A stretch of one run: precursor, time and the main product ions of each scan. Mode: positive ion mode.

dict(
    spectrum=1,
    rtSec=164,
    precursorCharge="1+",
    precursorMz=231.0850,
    masses=np.array([213.061,195.125,195.049,167.082,167.052,158.967,141.017,130.888,124.993,84.955,56.961]),
    heights=np.array([0.502,0.030,0.960,0.110,1.000,0.435,0.620,0.430,0.272,0.540,0.581])
)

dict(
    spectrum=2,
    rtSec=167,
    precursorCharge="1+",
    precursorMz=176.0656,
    masses=np.array([176.062,158.962,157.982,148.049,147.990,88.965,85.963,74.022,71.098,56.963]),
    heights=np.array([0.701,0.217,0.292,0.024,1.000,0.504,0.374,0.211,0.078,0.408])
)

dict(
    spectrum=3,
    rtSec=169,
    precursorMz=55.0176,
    masses=np.array([55.160,55.054,55.026,55.018,54.938]),
    heights=np.array([0.014,0.240,0.457,1.000,0.031])
)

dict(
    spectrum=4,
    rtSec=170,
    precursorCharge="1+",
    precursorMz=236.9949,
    masses=np.array([236.992,231.920,218.942,218.844,213.880,200.921,200.900,191.169,190.989,171.180,154.963,148.013,147.987,132.987,106.119,104.974,95.067,84.958,83.976,74.929]),
    heights=np.array([0.022,0.038,0.134,0.166,0.023,0.199,0.130,0.025,1.000,0.012,0.047,0.018,0.168,0.132,0.056,0.095,0.047,0.382,0.157,0.050])
)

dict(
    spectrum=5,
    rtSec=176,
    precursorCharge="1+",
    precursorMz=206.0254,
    masses=np.array([188.918,188.061,176.950,170.998,170.049,160.915,158.079,153.023,148.926,127.952,124.045,110.978,110.056,108.012,106.968,106.952,79.054,74.963,74.933,70.067,56.964]),
    heights=np.array([0.057,0.049,0.058,0.022,1.000,0.142,0.139,0.036,0.018,0.027,0.165,0.070,0.056,0.073,0.023,0.113,0.152,0.014,0.301,0.134,0.226])
)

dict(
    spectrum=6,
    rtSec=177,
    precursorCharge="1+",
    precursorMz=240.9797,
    masses=np.array([222.915,209.024,208.939,205.051,196.950,196.093,186.826,142.946,136.930,129.922,128.106,124.933,118.917,106.875,58.063]),
    heights=np.array([0.133,0.119,0.092,0.051,0.128,0.142,0.035,0.831,1.000,0.105,0.222,0.121,0.225,0.070,0.277])
)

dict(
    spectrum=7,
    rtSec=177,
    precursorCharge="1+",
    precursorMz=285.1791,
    masses=np.array([283.271,268.026,266.992,260.324,253.053,252.876,251.001,249.870,234.907,224.980,220.922,220.883,217.916,213.044,212.849,211.019,206.933,205.066,203.187,202.800,188.902,173.884,164.930,162.828,156.946,154.145,154.127,154.085,143.056,136.932,132.983,121.955,86.095,80.947]),
    heights=np.array([0.015,0.128,0.032,0.014,0.029,0.014,0.045,0.044,0.019,0.037,0.025,0.024,0.014,0.043,0.019,0.031,0.042,0.020,0.045,0.030,0.033,0.062,0.052,0.024,0.023,0.010,0.021,1.000,0.010,0.209,0.016,0.051,0.080,0.017])
)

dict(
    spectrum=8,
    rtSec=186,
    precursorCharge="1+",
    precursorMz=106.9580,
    masses=np.array([93.017,89.018,88.953,79.010,78.984,77.890,77.070,77.035,77.019,75.025,75.003,74.964,74.931,70.981,68.980,62.963,60.987,59.030,59.007]),
    heights=np.array([0.148,0.350,0.168,0.016,0.300,0.047,0.013,0.150,0.161,0.361,0.772,0.011,0.690,0.090,0.064,0.056,0.026,0.247,1.000])
)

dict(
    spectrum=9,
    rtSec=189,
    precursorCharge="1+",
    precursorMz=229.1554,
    masses=np.array([229.155,211.084,196.872,194.916,192.984,192.942,191.035,168.861,167.963,164.978,162.980,151.038,142.089,138.959,136.931,135.932,118.929,116.069,114.058,92.881,88.975,84.961,70.063,60.082,58.064]),
    heights=np.array([1.000,0.016,0.036,0.055,0.068,0.024,0.007,0.018,0.020,0.040,0.048,0.068,0.036,0.032,0.221,0.038,0.026,0.036,0.019,0.007,0.065,0.106,0.074,0.051,0.008])
)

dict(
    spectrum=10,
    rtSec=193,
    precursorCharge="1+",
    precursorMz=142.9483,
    masses=np.array([142.944,125.138,125.023,108.046,106.992,94.983,92.900,84.959,83.983,83.052,82.944,80.962,78.951,75.001,74.928,67.974,66.887,56.965]),
    heights=np.array([0.367,0.223,0.494,0.157,0.417,0.286,0.466,0.445,0.241,0.387,0.139,0.421,0.180,0.138,0.387,0.036,0.135,1.000])
)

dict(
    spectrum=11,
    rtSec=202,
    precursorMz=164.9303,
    masses=np.array([164.932,155.940,148.937,146.985,146.935,146.910,139.898,137.042,136.001,135.025,133.046,133.002,132.958,132.890,119.062,114.978,104.951,102.946,88.965,77.927,55.013]),
    heights=np.array([0.895,0.138,0.145,0.021,0.015,0.141,0.115,0.052,0.023,0.015,0.022,0.016,0.648,1.000,0.055,0.025,0.054,0.052,0.053,0.023,0.121])
)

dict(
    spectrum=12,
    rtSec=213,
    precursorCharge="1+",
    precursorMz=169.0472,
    masses=np.array([169.046,160.897,152.004,139.042,137.017,136.975,136.932,134.058,133.022,119.007,118.961,118.920,117.927,116.920,108.974,102.968,101.005,100.951,88.996,78.924,74.997,59.929,56.965]),
    heights=np.array([0.047,0.083,0.035,0.017,0.032,0.013,1.000,0.074,0.093,0.130,0.016,0.591,0.054,0.093,0.082,0.048,0.025,0.092,0.029,0.046,0.012,0.020,0.056])
)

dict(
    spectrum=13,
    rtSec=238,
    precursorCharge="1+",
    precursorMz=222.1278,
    masses=np.array([222.129,204.890,189.975,175.878,153.981,100.936,84.959]),
    heights=np.array([1.000,0.152,0.085,0.112,0.139,0.032,0.183])
)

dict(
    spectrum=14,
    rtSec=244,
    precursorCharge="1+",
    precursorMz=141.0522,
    masses=np.array([122.988,122.941,122.916,120.952,117.966,109.022,95.032,95.007,94.962,80.945,79.062,79.014,78.983,77.024,76.999,76.928,75.098,71.941,70.067,63.964,63.942,62.948,60.957]),
    heights=np.array([0.178,0.071,0.217,0.075,0.043,0.134,0.069,0.403,0.151,0.241,0.017,1.000,0.190,0.037,0.754,0.616,0.093,0.081,0.016,0.012,0.229,0.073,0.035])
)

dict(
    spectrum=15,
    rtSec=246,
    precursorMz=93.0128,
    masses=np.array([93.013,90.998,75.002,74.930,68.982,60.952]),
    heights=np.array([1.000,0.005,0.245,0.037,0.043,0.041])
)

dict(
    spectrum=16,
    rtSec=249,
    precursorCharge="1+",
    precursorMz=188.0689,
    masses=np.array([188.071,139.003,138.962,137.981,136.987,136.925,122.956,116.931]),
    heights=np.array([0.467,0.046,1.000,0.907,0.031,0.884,0.256,0.615])
)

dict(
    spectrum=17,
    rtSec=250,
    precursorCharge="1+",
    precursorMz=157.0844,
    masses=np.array([157.088,140.132,140.068,120.953,120.924,116.932,108.989,102.855,101.008,95.049,84.957,81.018,74.933,68.996,67.980]),
    heights=np.array([0.101,0.046,1.000,0.631,0.185,0.843,0.039,0.072,0.412,0.248,0.243,0.159,0.136,0.083,0.080])
)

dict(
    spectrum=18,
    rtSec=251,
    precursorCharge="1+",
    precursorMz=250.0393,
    masses=np.array([250.038,218.935,204.845,204.106,204.033,202.146,200.799,199.928,196.916,196.873,186.025,178.050,169.034,160.182,160.043,158.027,136.930,133.030,120.078,84.960,81.997,76.094,67.981,65.966]),
    heights=np.array([0.046,0.015,0.015,0.023,1.000,0.067,0.054,0.056,0.033,0.111,0.289,0.121,0.115,0.012,0.772,0.090,0.055,0.042,0.072,0.069,0.036,0.029,0.358,0.029])
)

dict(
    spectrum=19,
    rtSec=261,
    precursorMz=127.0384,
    masses=np.array([110.943,109.077,109.025,108.987,108.955,95.037,95.008,94.975,85.072,84.956,79.012,76.927]),
    heights=np.array([0.179,0.012,1.000,0.082,0.247,0.015,0.452,0.049,0.033,0.041,0.175,0.015])
)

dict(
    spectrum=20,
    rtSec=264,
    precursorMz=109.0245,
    masses=np.array([109.024,107.009,92.062,91.018,90.979,79.014,76.927,58.953]),
    heights=np.array([1.000,0.097,0.007,0.011,0.281,0.354,0.320,0.070])
)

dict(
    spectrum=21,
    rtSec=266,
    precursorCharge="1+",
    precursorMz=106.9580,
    masses=np.array([89.053,89.017,88.974,88.953,84.958,78.985,77.018,75.037,75.003,74.931,71.069,69.033,60.985,60.949,59.006]),
    heights=np.array([0.010,0.541,0.020,0.173,0.056,0.035,0.121,0.041,0.866,1.000,0.023,0.013,0.069,0.039,0.804])
)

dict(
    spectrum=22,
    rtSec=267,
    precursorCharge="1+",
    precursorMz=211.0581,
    masses=np.array([211.059,193.103,192.939,178.956,178.895,178.876,174.874,169.916,165.008,164.957,160.015,159.982,146.956,136.986,121.958,85.059,84.959,80.948,56.049]),
    heights=np.array([0.596,0.340,0.177,0.341,0.037,0.206,0.151,0.119,0.030,0.562,0.016,0.233,0.124,0.190,0.501,0.076,1.000,0.086,0.418])
)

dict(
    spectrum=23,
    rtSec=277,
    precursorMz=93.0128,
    masses=np.array([93.013,90.996,84.960,75.002,74.959,74.932,60.949]),
    heights=np.array([1.000,0.020,0.040,0.197,0.009,0.204,0.020])
)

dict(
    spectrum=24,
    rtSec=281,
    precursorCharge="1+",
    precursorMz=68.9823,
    masses=np.array([69.001,68.982]),
    heights=np.array([0.149,1.000])
)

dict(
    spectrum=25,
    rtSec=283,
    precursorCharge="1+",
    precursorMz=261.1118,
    masses=np.array([261.112,243.102,242.898,242.868,229.288,229.068,228.940,224.909,217.102,212.951,210.905,200.870,196.896,196.856,178.906,154.015,132.882,117.021,114.986,87.004,86.994,84.960]),
    heights=np.array([1.000,0.311,0.011,0.044,0.020,0.034,0.096,0.049,0.229,0.036,0.010,0.016,0.108,0.194,0.010,0.017,0.043,0.027,0.082,0.024,0.069,0.041])
)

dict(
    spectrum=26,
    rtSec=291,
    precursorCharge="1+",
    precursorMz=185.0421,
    masses=np.array([185.040,167.041,166.996,162.901,154.980,154.967,153.821,152.980,149.109,148.955,141.106,139.004,138.962,138.934,136.983,136.929,130.946,126.952,124.972,122.970,121.003,120.955,115.048,106.974,105.009,104.956,100.988,94.950,88.953,85.039,84.997,84.958,83.032,80.950,74.932,58.957]),
    heights=np.array([0.029,0.039,0.662,0.076,0.100,0.133,0.030,0.939,0.093,0.057,0.059,0.076,0.212,0.030,0.656,0.095,0.145,0.069,0.160,1.000,0.122,0.525,0.031,0.403,0.159,0.120,0.102,0.076,0.237,0.156,0.078,0.124,0.142,0.092,0.194,0.035])
)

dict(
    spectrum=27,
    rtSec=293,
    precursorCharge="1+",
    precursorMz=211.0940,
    masses=np.array([211.094,209.088,193.085,193.065,193.043,192.990,192.943,182.920,178.889,172.949,172.931,167.100,166.939,164.978,164.963,163.174,162.980,156.140,147.040,146.998,146.960,136.085,134.940,134.917,121.063,120.999,105.037,85.001,84.960,80.948,74.932,51.938]),
    heights=np.array([0.854,0.050,0.172,0.044,0.156,0.324,0.060,0.280,0.285,0.056,0.252,0.085,0.217,0.289,0.282,0.019,0.240,0.078,0.079,0.255,0.207,0.052,0.207,0.190,0.121,0.228,0.061,0.012,1.000,0.148,0.155,0.061])
)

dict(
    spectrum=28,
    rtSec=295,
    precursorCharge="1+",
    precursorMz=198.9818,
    masses=np.array([181.864,180.974,168.984,166.958,166.941,163.014,162.898,160.936,153.037,152.951,152.901,150.964,148.950,148.930,140.960,139.076,138.962,137.977,137.936,137.914,134.940,134.905,134.885,132.971,124.938,123.042,122.971,121.109,120.994,120.953,102.942,88.954,84.959,84.041,80.949,58.064]),
    heights=np.array([0.014,0.051,0.127,0.763,0.254,0.116,0.135,0.040,0.088,0.101,0.163,0.483,0.773,0.184,0.073,0.055,0.175,0.014,0.034,0.202,0.364,0.070,0.259,0.213,0.320,0.135,0.505,0.020,0.015,1.000,0.251,0.143,0.673,0.146,0.093,0.068])
)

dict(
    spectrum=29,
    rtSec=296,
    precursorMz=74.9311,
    masses=np.array([75.087,75.045,75.001,74.964,74.931]),
    heights=np.array([0.007,0.149,0.241,0.011,1.000])
)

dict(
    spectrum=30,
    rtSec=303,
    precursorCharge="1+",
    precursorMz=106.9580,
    masses=np.array([89.018,88.953,79.050,78.985,77.018,76.927,75.042,75.002,74.932,70.978,63.003,60.986,60.951,59.080,59.007,55.054]),
    heights=np.array([0.110,0.081,0.026,0.065,0.190,0.049,0.015,1.000,0.487,0.068,0.026,0.038,0.020,0.010,0.376,0.018])
)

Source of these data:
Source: Mus musculus
Acquired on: 6545 Q-TOF LC/MS
Preparation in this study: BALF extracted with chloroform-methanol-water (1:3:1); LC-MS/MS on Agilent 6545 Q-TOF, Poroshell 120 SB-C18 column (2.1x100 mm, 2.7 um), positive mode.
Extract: chloroform-methanol-water (1:3:1)
Health: ARDS model
Material: bronchoalveolar lavage fluid
Latitude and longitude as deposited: 40.00 N, 83.02 W
Treatment: LPS-induced ARDS, no EV
Project: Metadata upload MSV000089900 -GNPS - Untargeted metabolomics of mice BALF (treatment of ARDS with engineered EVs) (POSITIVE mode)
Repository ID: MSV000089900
